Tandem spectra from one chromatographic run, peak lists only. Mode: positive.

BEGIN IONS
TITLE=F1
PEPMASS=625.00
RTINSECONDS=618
98.9620 15
133.0871 33
201.0468 23
278.2487 22
279.0943 20
284.2382 16
290.2488 25
291.2339 21
296.2379 15
328.3006 16
340.3950 24
365.1465 28
371.1635 99
372.1674 15
385.2924 22
412.3944 13
463.2801 15
463.3044 18
485.2910 17
487.2321 35
507.3250 56
527.2624 42
529.3168 15
544.4732 23
551.3525 74
552.3575 18
595.3818 100
596.3857 29
END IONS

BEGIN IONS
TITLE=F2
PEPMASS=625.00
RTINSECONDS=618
133.0870 31
201.0468 24
278.2487 23
279.0955 23
284.2377 18
290.2482 28
291.2343 23
296.2386 20
328.3010 19
340.3942 62
365.1462 27
371.1633 100
385.2930 25
419.2777 22
463.2772 17
463.3046 16
485.2909 22
487.2323 46
507.3228 58
526.4631 27
527.2627 41
529.3176 19
544.4733 56
545.4767 18
551.3533 74
552.3583 18
595.3806 87
596.3851 26
END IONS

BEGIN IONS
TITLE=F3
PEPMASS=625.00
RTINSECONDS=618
98.9616 13
133.0869 26
201.0470 15
278.2484 21
279.0952 16
284.2386 16
290.2490 20
291.2339 15
296.2377 19
328.3000 17
340.3945 100
341.3980 22
365.1460 20
371.1632 80
385.2924 23
419.2726 19
463.2856 29
485.2903 19
487.2316 40
507.3187 47
526.4628 37
527.2632 30
529.3160 16
544.4728 75
545.4769 25
551.3503 55
595.3783 60
596.3850 19
END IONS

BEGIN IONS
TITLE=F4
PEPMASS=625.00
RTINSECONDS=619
133.0873 14
201.0473 12
278.2487 13
279.0948 13
284.2385 11
290.2491 15
291.2339 8
296.2388 13
328.3012 11
340.3952 100
341.3982 21
365.1468 13
371.1638 48
385.2932 17
419.2753 11
463.2874 20
485.2917 15
487.2336 29
507.3192 30
526.4631 31
527.2629 17
527.4662 10
529.3168 14
544.4740 66
545.4774 24
551.3501 32
595.3798 35
596.3831 9
END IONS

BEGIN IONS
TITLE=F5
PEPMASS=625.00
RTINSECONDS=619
133.0869 11
201.0478 11
278.2488 11
279.0944 10
284.2379 8
290.2487 11
296.2383 10
328.3006 9
340.3943 100
341.3980 23
365.1469 10
371.1632 36
385.2926 16
419.2782 8
463.2808 11
463.3063 7
485.2918 11
487.2319 26
507.3149 22
526.4628 27
527.2626 13
527.4675 9
529.3160 12
544.4739 55
545.4761 18
551.3476 26
573.3423 7
595.3762 25
END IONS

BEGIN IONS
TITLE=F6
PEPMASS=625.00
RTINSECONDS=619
98.9617 8
133.0868 10
201.0469 9
278.2483 9
279.0954 9
284.2381 8
290.2489 11
296.2385 9
328.3011 8
340.3945 100
341.3986 24
365.1472 9
371.1638 30
385.2934 15
419.2753 8
463.2908 18
485.2921 10
487.2321 26
507.3148 18
526.4625 22
527.2621 11
527.4670 7
529.3162 10
544.4739 43
545.4767 15
551.3469 22
573.3428 8
595.3768 21
END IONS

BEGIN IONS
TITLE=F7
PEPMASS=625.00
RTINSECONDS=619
133.0863 8
201.0469 9
278.2486 10
279.0944 10
284.2387 9
290.2489 11
296.2389 10
328.3004 9
340.3946 100
341.3978 23
355.2836 8
361.2722 9
371.1631 28
385.2927 15
438.2872 8
463.2791 8
463.3035 10
485.2904 10
487.2317 28
507.3153 17
526.4623 17
527.2623 10
529.3154 10
544.4731 34
545.4772 10
551.3476 18
573.3417 8
595.3740 20
END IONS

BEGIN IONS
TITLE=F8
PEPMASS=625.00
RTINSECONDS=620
201.0465 11
278.2487 11
279.0949 13
284.2379 9
290.2485 12
296.2377 11
328.3004 10
340.3942 100
341.2665 8
341.3988 23
355.2833 8
361.2723 10
371.1632 29
385.2920 18
438.2867 9
463.2962 20
485.2910 9
487.2315 31
493.3294 9
507.3151 18
526.4626 11
527.2634 10
529.3165 11
544.4730 23
545.4766 8
551.3445 22
573.3425 8
595.3724 20
END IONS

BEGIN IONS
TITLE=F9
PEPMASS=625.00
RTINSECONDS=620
98.9622 10
133.0880 9
201.0469 13
278.2486 12
279.0949 12
284.2388 11
290.2489 13
296.2382 12
328.3010 11
340.3943 100
341.2676 12
341.3977 23
355.2818 9
361.2724 12
371.1630 29
376.3188 10
385.2932 22
438.2890 13
463.2981 25
485.2901 9
487.2327 36
493.3300 11
507.3158 20
527.2642 10
529.3176 9
544.4736 16
551.3448 19
595.3762 17
END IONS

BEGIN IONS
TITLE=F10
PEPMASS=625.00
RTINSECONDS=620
98.9622 11
201.0473 13
278.2487 14
279.0953 17
284.2380 11
290.2493 17
292.2652 10
296.2385 12
316.3000 10
328.3008 13
340.3946 100
341.2672 15
341.3987 22
355.2829 11
361.2722 14
371.1639 33
376.3203 17
385.2931 26
438.2883 17
443.2421 10
463.3017 27
487.2319 41
493.3303 14
507.3192 22
529.3159 11
544.4730 11
551.3470 19
595.3733 19
END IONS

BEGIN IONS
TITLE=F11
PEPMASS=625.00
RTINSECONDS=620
98.9620 13
201.0469 17
278.2493 17
279.0951 18
282.2220 12
284.2383 12
290.2487 21
296.2390 18
316.3006 12
328.3013 17
340.3948 100
341.2672 19
341.3978 22
355.2828 13
361.2711 14
371.1636 35
376.3199 26
385.2935 35
438.2879 24
438.7917 12
443.2419 14
463.3011 33
479.2636 16
487.2325 53
493.3299 20
507.3261 26
551.3486 23
595.3802 16
END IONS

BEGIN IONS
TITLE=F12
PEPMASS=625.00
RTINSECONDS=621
98.9619 19
201.0470 20
278.2487 21
279.0948 21
282.2227 14
290.2490 24
292.2643 16
296.2373 17
316.3014 16
328.3006 16
340.3948 100
341.2669 22
341.3982 20
355.2829 18
361.2714 16
371.1633 38
376.3188 28
385.2937 46
399.2735 15
438.2873 29
443.2427 14
463.3028 34
479.2640 32
487.2329 60
493.3301 25
507.3271 35
551.3515 25
595.3737 19
END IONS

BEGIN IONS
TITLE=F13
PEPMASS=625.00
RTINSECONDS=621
98.9622 24
201.0470 29
278.2491 25
279.0949 27
282.2237 21
290.2496 31
292.2638 22
296.2387 26
316.3011 25
328.3011 24
340.3943 100
341.2666 26
341.3987 19
355.2829 22
361.2724 21
371.1636 44
376.3195 29
385.2931 61
399.2729 32
438.2874 43
438.7890 21
463.3028 36
479.2640 51
487.2328 72
493.3306 34
507.3266 53
551.3553 29
595.3768 23
END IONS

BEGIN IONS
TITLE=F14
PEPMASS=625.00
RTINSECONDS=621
98.9615 26
201.0470 37
278.2489 31
279.0952 38
282.2219 23
290.2489 34
296.2378 31
316.3004 28
328.3007 27
340.3947 100
341.2672 29
355.2828 26
361.2726 23
371.1635 45
376.3192 29
385.2924 79
399.2741 50
438.2878 55
438.7898 22
443.3353 22
463.3025 37
479.2634 76
480.2681 22
487.2308 69
493.3290 35
507.3288 59
551.3544 40
595.3793 23
END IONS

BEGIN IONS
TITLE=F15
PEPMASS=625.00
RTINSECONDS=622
98.9622 30
201.0474 39
278.2488 36
279.0942 40
282.2225 30
290.2481 35
292.2634 24
296.2383 38
316.2998 28
328.3007 31
340.3943 88
341.2673 35
355.2826 26
371.1632 47
376.3196 25
385.2930 96
399.2752 70
438.2873 63
438.7892 27
443.3335 24
463.3020 37
479.2639 100
480.2669 24
487.2320 62
493.3288 37
507.3285 61
551.3536 52
595.3824 27
END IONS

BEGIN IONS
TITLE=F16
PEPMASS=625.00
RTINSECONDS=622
98.9615 26
201.0467 28
278.2487 27
279.0946 37
282.2225 25
290.2483 33
292.2655 26
296.2385 35
316.3009 24
318.1632 22
328.3000 28
340.3952 64
341.2672 31
355.2832 25
371.1636 40
385.2932 100
399.2746 66
438.2880 61
438.7905 27
443.3342 24
463.3012 27
479.2637 90
480.2681 19
487.2324 41
493.3307 36
507.3286 49
551.3555 51
595.3802 29
END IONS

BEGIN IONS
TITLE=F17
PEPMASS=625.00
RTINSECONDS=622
98.9619 25
201.0466 31
278.1919 18
278.2492 25
279.0938 33
282.2223 21
290.2496 32
292.2641 22
296.2381 34
316.3011 19
328.3007 25
340.3949 48
341.2669 28
355.2817 22
371.1640 33
385.2927 100
386.2971 18
399.2742 57
438.2877 57
438.7885 30
443.3336 24
463.3012 21
479.2638 75
487.2319 29
493.3297 34
507.3287 42
551.3545 47
595.3821 31
END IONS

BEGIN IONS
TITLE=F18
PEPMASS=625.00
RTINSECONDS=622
98.9619 23
201.0471 25
278.2483 23
279.0941 26
282.2227 20
290.2484 26
292.2623 21
296.2381 33
328.3017 27
340.3940 39
341.2681 25
355.2818 25
371.1623 21
385.2931 100
386.2966 19
399.2771 48
419.2417 18
429.3206 18
438.2872 57
438.7876 24
443.3337 23
479.2639 63
487.2312 19
487.3592 18
493.3301 33
507.3286 34
551.3538 41
595.3818 31
END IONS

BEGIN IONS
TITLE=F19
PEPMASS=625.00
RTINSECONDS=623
98.9616 22
186.1858 29
201.0473 29
278.1912 21
278.2491 21
279.0953 29
282.2234 24
290.2485 27
292.2646 23
294.2224 20
296.2383 33
328.3010 26
340.3944 35
341.2681 23
355.2828 33
371.1637 26
385.2931 100
399.2734 29
429.3203 36
438.2880 64
438.7892 31
443.3362 21
455.2419 24
479.2643 49
493.3299 35
507.3290 29
551.3554 38
595.3830 37
END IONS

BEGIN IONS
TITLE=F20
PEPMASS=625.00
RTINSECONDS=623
98.9618 25
186.1854 47
201.0469 32
278.2478 25
279.0946 32
282.2217 22
290.2479 28
292.2637 25
296.2383 35
328.3004 32
340.3944 30
341.2678 20
355.2834 36
371.1637 21
385.2926 100
399.3091 29
429.3186 58
438.2871 67
438.7888 28
443.2980 36
443.3367 25
455.2412 39
479.2630 37
487.3595 22
493.3292 38
507.3292 28
551.3566 36
595.3808 38
END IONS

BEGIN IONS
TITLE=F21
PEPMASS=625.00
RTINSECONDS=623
98.9622 26
186.1857 76
201.0466 31
268.2648 28
279.0945 33
282.2223 25
284.2380 23
290.2488 34
292.2639 26
294.2229 24
296.2381 40
328.3004 31
340.3953 26
355.2826 40
376.3194 25
385.2928 100
399.3069 34
429.3195 89
438.2881 80
438.7888 35
443.2993 53
455.2415 64
479.2645 30
487.3597 24
493.3296 44
507.3297 27
551.3547 32
595.3815 34
END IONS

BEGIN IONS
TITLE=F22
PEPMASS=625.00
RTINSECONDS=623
98.9623 23
186.1855 67
201.0474 33
268.2644 29
278.2478 18
279.0945 34
282.2224 18
284.2383 18
290.2477 24
292.2638 25
294.2217 18
296.2386 35
328.3007 25
340.3959 23
355.2831 35
376.3198 21
385.2924 85
399.3089 30
429.3191 100
430.3237 20
438.2884 64
438.7896 29
443.3023 75
455.2413 62
487.3604 20
493.3299 34
551.3573 24
595.3816 28
END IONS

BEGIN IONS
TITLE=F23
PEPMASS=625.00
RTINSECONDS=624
98.9625 21
186.1859 57
201.0473 25
268.2650 22
278.2499 16
279.0951 25
282.2230 16
284.2377 15
290.2483 20
292.2645 21
294.2229 17
296.2394 27
328.3007 22
340.3959 15
355.2830 33
376.3187 20
385.2929 66
399.3082 23
429.3190 100
430.3236 22
438.2878 53
438.7890 21
443.3036 75
455.2405 57
487.3612 18
493.3293 29
551.3561 17
595.3817 19
END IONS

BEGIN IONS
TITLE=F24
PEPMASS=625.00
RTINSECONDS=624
98.9619 16
186.1858 42
201.0474 21
268.2652 16
278.1927 14
279.0946 20
284.2386 17
290.2491 18
292.2642 18
296.2382 24
311.2487 14
328.3009 19
355.2827 28
376.3199 14
385.2933 63
399.3087 21
429.3195 100
430.3229 20
438.2875 41
438.7901 20
443.3022 62
455.2413 46
473.3447 18
487.3614 14
493.3304 26
519.3671 14
551.3556 15
595.3817 16
END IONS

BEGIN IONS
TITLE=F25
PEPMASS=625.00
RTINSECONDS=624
98.9622 15
186.1858 29
201.0471 18
268.2641 11
278.2490 12
279.0948 20
282.2229 12
284.2379 15
290.2497 16
292.2652 16
294.2225 13
296.2379 21
311.2507 12
328.3007 17
355.2833 24
385.2932 58
399.3080 22
429.3197 100
430.3235 21
438.2881 41
438.7902 17
443.3012 51
443.3416 11
455.2412 36
473.3448 27
487.3614 15
493.3287 22
519.3669 12
END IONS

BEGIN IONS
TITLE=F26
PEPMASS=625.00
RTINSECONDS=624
98.9616 15
186.1855 18
201.0474 17
278.1916 13
279.0941 20
282.2228 12
284.2380 16
290.2479 15
292.2641 16
294.2226 14
296.2375 21
311.2513 13
328.3002 15
355.2836 24
385.2926 58
399.3080 23
429.3192 100
430.3224 22
438.2881 38
438.7892 17
443.3051 49
443.3380 14
455.2412 28
473.3455 38
487.3250 14
487.3647 13
493.3290 20
531.3873 12
END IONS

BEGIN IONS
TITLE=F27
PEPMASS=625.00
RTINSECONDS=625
98.9621 15
201.0471 20
278.1898 12
279.0946 21
282.2221 13
284.2379 17
290.2487 15
292.2633 17
294.2226 12
296.2379 19
316.3005 13
328.2998 17
355.2823 23
385.2929 52
399.3088 27
429.3191 100
430.3232 21
438.2867 37
438.7885 16
443.2979 18
443.3304 32
455.2419 19
473.3454 51
474.3501 12
487.3245 19
487.3529 17
493.3292 21
531.3890 12
END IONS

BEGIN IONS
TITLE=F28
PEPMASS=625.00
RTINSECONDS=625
98.9616 16
201.0474 18
270.2232 12
278.1900 12
279.0942 19
282.2221 13
284.2372 16
290.2482 15
292.2654 19
294.2230 13
296.2382 19
328.3014 16
355.2820 22
385.2938 52
399.3086 27
429.3200 100
430.3234 18
438.2873 33
438.7894 16
443.2984 13
443.3368 22
455.2403 12
473.3451 58
474.3510 12
487.3309 41
493.3296 19
517.3716 14
531.3867 13
END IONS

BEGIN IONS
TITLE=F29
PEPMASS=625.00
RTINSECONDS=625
98.9620 17
201.0469 18
270.2222 14
278.1905 13
279.0940 18
284.2387 19
290.2486 15
292.2641 18
294.2220 13
296.2381 21
309.2061 21
328.3015 17
355.2834 23
385.2930 44
399.3081 33
429.3191 100
430.3226 20
438.2879 32
438.7885 14
443.3312 34
473.3452 70
474.3491 13
487.3310 54
493.3292 17
517.3700 18
531.3849 14
561.3981 13
583.3448 13
END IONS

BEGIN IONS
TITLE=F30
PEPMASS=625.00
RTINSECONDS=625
98.9619 16
201.0472 20
279.0946 22
284.2384 20
290.2489 14
292.2642 17
296.2393 20
297.2404 15
309.2044 22
316.3012 14
328.3004 18
355.2834 23
385.2933 41
395.1838 14
399.3091 35
429.3190 100
430.3233 21
438.2875 31
438.7879 14
443.3341 38
473.3455 78
474.3493 18
487.3334 63
505.2933 14
517.3713 33
531.3893 14
561.3989 16
583.3477 17
END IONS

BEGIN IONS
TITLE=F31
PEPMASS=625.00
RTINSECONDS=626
98.9620 17
201.0479 18
278.1913 14
279.0949 20
282.2234 13
284.2382 18
290.2481 15
292.2637 17
296.2390 21
297.2407 21
298.2529 13
309.2058 30
328.3013 16
355.2829 23
385.2932 30
395.1853 15
399.3086 39
429.3194 100
430.3227 19
438.2886 27
443.3328 35
473.3457 77
474.3501 17
487.3332 57
517.3719 39
531.3856 15
561.3990 18
583.3474 14
END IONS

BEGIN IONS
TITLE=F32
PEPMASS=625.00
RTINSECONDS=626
98.9616 13
201.0470 22
279.0945 17
284.2376 15
290.2493 14
292.2643 18
296.2387 18
297.2402 23
298.2519 13
309.2057 33
328.3015 14
355.2829 24
385.2926 24
395.1844 13
399.3081 42
429.3192 100
430.3226 19
438.2874 23
443.3336 37
455.2414 18
473.3454 71
474.3491 13
487.3307 43
487.3635 16
517.3712 42
531.3873 15
561.3982 24
575.4112 12
END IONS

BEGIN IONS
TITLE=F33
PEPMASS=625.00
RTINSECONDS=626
98.9617 16
201.0469 17
279.0941 17
284.2383 17
290.2483 15
292.2638 18
296.2378 18
297.2398 29
298.2512 15
309.2055 32
328.2997 15
355.2829 26
385.2926 22
399.3080 45
429.3190 100
430.3220 20
438.2868 26
443.3334 42
455.2413 26
473.3451 77
474.3493 18
487.3204 16
487.3415 27
487.3651 15
517.3707 49
531.3504 15
531.3818 22
561.3978 30
END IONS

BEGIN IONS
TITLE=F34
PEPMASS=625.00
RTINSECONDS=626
98.9618 19
201.0465 19
279.0931 18
282.2227 16
284.2376 16
292.2643 23
296.2379 20
297.2405 39
298.2523 17
309.2044 33
328.3009 17
355.2834 30
385.2928 21
399.3083 51
425.2157 36
429.3190 100
430.3229 20
438.2871 25
443.3337 50
455.2415 41
473.3453 84
474.3498 20
487.3593 34
517.3715 58
531.3610 45
561.3981 41
575.4126 18
605.4234 16
END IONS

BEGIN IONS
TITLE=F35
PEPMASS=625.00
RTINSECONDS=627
133.0877 20
201.0476 19
279.0947 19
292.2645 23
296.2388 21
297.2408 45
298.2510 20
309.2057 27
316.3014 18
355.2828 37
365.1950 18
385.2931 18
399.3086 56
425.2154 73
429.3195 100
430.3225 18
438.2877 27
443.3344 57
455.2414 53
473.3454 95
474.3489 21
487.3582 44
517.3713 59
531.3592 50
531.3876 18
561.3983 46
575.4109 21
605.4236 20
END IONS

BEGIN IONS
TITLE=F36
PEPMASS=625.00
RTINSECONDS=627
98.9614 15
133.0866 16
201.0469 18
279.0943 17
292.2648 21
296.2389 17
297.2407 34
298.2519 18
309.2064 16
355.2825 30
365.1945 22
399.3087 50
425.2151 100
426.2188 18
429.3188 70
430.3228 15
438.2870 17
443.3340 54
455.2407 50
473.3449 78
474.3490 17
487.3597 35
517.3718 51
531.3558 35
531.3854 22
561.3980 40
575.4089 21
605.4238 21
END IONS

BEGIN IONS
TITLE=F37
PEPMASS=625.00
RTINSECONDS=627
98.9618 11
133.0875 12
201.0468 12
279.0944 12
292.2641 13
296.2383 12
297.2399 20
298.2517 11
355.2824 21
365.1940 21
399.3085 33
425.2148 100
426.2176 20
429.3192 44
438.2865 10
443.3339 39
455.2404 40
456.2450 10
473.3453 51
474.3489 11
487.3605 26
517.3712 34
531.3591 25
531.3871 13
561.3975 26
575.4067 16
605.4238 17
619.4387 11
END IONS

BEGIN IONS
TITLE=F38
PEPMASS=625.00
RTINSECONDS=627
98.9616 7
133.0873 10
201.0472 9
279.0949 10
292.2638 10
296.2376 10
297.2404 12
298.2521 8
316.3000 8
341.2684 9
355.2827 15
365.1944 22
399.3084 28
425.2154 100
426.2187 19
429.3188 28
443.3345 33
455.2413 36
473.3456 37
474.3508 8
487.3609 20
517.3706 26
531.3774 19
561.3981 21
575.3829 9
575.4130 9
605.4238 15
619.4383 8
END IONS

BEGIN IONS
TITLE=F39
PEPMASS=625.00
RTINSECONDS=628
98.9618 7
133.0883 10
201.0476 8
279.0954 10
292.2649 9
296.2379 9
297.2407 8
298.2518 6
304.2646 6
341.2678 15
355.2828 12
365.1947 22
399.3085 23
425.2153 100
426.2195 19
429.3189 21
438.2870 7
443.3347 29
455.2412 36
456.2450 8
473.3452 30
487.3607 19
517.3712 25
531.3761 18
561.3983 17
575.3977 19
605.4239 13
619.4366 7
END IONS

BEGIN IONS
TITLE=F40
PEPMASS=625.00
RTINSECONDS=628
133.0872 8
201.0473 9
264.1760 6
279.0947 7
292.2640 9
294.2232 6
296.2384 9
304.2641 6
316.3015 7
341.2670 27
355.2826 11
365.1945 23
399.3088 24
425.2155 100
426.2189 20
429.3192 16
443.3354 30
444.3404 6
455.2409 39
456.2441 9
473.3459 28
487.3607 22
517.3715 25
531.3835 15
561.3978 18
575.4002 14
605.4242 12
619.4385 9
END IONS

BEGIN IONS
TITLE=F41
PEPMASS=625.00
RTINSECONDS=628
98.9621 7
133.0870 10
201.0475 8
264.1745 8
279.0953 8
292.2641 10
296.2385 10
341.2670 52
342.2708 10
355.2829 11
365.1937 21
399.3089 28
425.2152 100
426.2191 19
429.3193 17
443.3346 34
444.3394 7
455.2411 49
456.2443 11
473.3452 28
487.3607 27
517.3710 27
531.3848 18
561.3986 19
575.3838 12
575.4136 10
605.4233 14
619.4348 12
END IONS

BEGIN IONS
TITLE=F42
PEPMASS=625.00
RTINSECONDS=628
98.9615 10
133.0869 12
201.0477 11
264.1755 10
279.0943 11
292.2637 13
296.2384 11
304.2639 8
341.2669 93
342.2708 18
355.2830 13
365.1945 22
399.3082 34
425.2151 100
426.2181 19
429.3194 19
443.3346 43
444.3374 9
455.2409 64
456.2448 15
473.3450 28
487.3605 34
517.3712 30
531.3857 22
561.3975 24
575.4001 25
605.4238 17
619.4357 14
END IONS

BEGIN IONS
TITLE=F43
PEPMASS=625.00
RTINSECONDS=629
98.9619 7
133.0874 10
201.0469 8
264.1749 8
279.0948 9
292.2635 10
296.2379 9
341.2669 100
342.2706 19
355.2817 10
365.1942 11
399.3088 30
425.2156 53
426.2196 10
429.3191 14
443.3347 35
444.3395 8
455.2411 50
456.2448 12
473.3447 18
487.3615 31
500.3826 8
517.3716 20
531.3865 21
561.3973 19
575.4080 16
605.4239 14
619.4304 13
END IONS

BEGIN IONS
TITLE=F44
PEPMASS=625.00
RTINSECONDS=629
98.9620 6
133.0865 7
201.0474 7
264.1755 7
279.0952 7
292.2642 8
296.2381 9
341.2670 100
342.2707 18
355.2831 8
365.1945 5
399.3086 26
425.2155 25
429.3197 11
443.3350 30
444.3398 6
455.2413 40
456.2451 10
473.3454 13
487.3607 26
488.3639 6
500.3823 10
517.3716 16
531.3871 17
561.3984 15
575.4078 14
605.4243 11
619.4304 13
END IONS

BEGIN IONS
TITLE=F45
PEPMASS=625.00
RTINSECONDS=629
133.0868 7
201.0462 6
264.1754 5
279.0939 6
292.2643 8
296.2376 7
341.2667 100
342.2705 19
355.2827 7
376.3190 6
385.2922 7
399.3083 22
425.2155 12
429.3192 10
443.3348 28
444.3380 6
455.2409 33
456.2440 8
473.3451 10
487.3608 24
488.3649 5
500.3830 10
517.3708 11
531.3862 17
561.3978 12
575.4102 14
605.4236 10
619.4327 12
END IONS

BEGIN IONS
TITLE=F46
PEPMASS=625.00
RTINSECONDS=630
133.0873 7
201.0476 6
279.0939 6
292.2648 7
296.2376 7
304.2642 5
341.2667 100
342.2706 18
355.2824 8
376.3192 8
385.2931 13
399.3084 20
429.3196 11
443.3352 29
444.3395 6
455.2415 28
456.2452 7
473.3451 7
487.3607 24
488.3653 6
500.3832 10
517.3714 10
531.2582 7
531.3871 19
561.3981 11
575.4115 15
605.4235 9
619.4339 12
END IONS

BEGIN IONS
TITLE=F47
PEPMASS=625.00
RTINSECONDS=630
133.0877 9
201.0467 7
279.0935 7
292.2640 9
296.2376 8
341.2667 100
342.2700 18
355.2826 10
376.3189 12
385.2923 27
399.3083 24
429.3186 14
443.3348 36
444.3385 7
455.2405 28
456.2450 7
473.3444 8
487.3610 29
488.3650 7
500.3823 10
517.3717 10
531.2598 10
531.3863 23
532.3912 6
561.3978 11
575.4136 19
605.4245 10
619.4352 15
END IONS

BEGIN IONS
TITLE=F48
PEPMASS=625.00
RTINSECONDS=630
98.9622 8
133.0870 11
279.0947 8
292.2644 12
296.2374 10
304.2643 8
341.2665 100
342.2703 17
355.2817 13
376.3188 18
385.2925 66
386.2962 13
399.3084 29
429.3190 18
443.3342 48
444.3379 10
455.2408 29
473.3446 10
487.3607 39
488.3643 9
500.3833 11
517.3710 11
531.2583 15
531.3865 31
561.3976 12
575.4126 25
605.4241 12
619.4371 21
END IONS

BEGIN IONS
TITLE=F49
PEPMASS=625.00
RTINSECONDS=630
133.0870 9
201.0474 8
279.0949 7
292.2640 9
296.2380 8
304.2645 8
341.2664 57
342.2701 10
355.2821 12
376.3196 21
385.2930 100
386.2964 20
399.3087 23
429.3190 18
443.3347 42
444.3392 9
455.2409 20
473.3447 8
487.3611 36
488.3657 8
500.3826 10
517.3713 8
531.2592 15
531.3867 29
561.3973 8
575.4125 23
605.4233 9
619.4374 19
END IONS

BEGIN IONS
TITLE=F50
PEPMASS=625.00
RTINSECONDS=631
98.9620 5
133.0869 7
201.0471 5
279.0944 5
292.2642 6
296.2384 5
341.2674 23
355.2826 8
376.3191 16
385.2928 100
386.2961 21
399.3081 14
429.3190 15
443.3345 27
444.3380 6
455.2406 10
473.3454 5
487.3602 24
488.3638 5
500.3825 8
517.3712 5
531.2581 12
531.3870 19
532.3908 4
561.3979 5
575.4135 16
605.4241 4
619.4387 13
END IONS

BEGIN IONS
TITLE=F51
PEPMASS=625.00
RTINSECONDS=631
89.0595 6
98.9624 6
133.0868 5
292.2641 4
341.2676 9
355.2829 5
376.3205 14
385.2933 100
386.2966 20
399.3092 9
429.3199 14
443.3352 17
455.2423 5
487.3621 16
500.3828 5
531.2601 7
531.3884 11
575.4138 9
619.4402 8
END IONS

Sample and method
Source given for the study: cover crops
Material: root exudate
Method: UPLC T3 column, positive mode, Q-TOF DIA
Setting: hydroponic
Project: CoverCrop RootExudates LCMS/MS DIA
Keywords: cover crops, root exudates
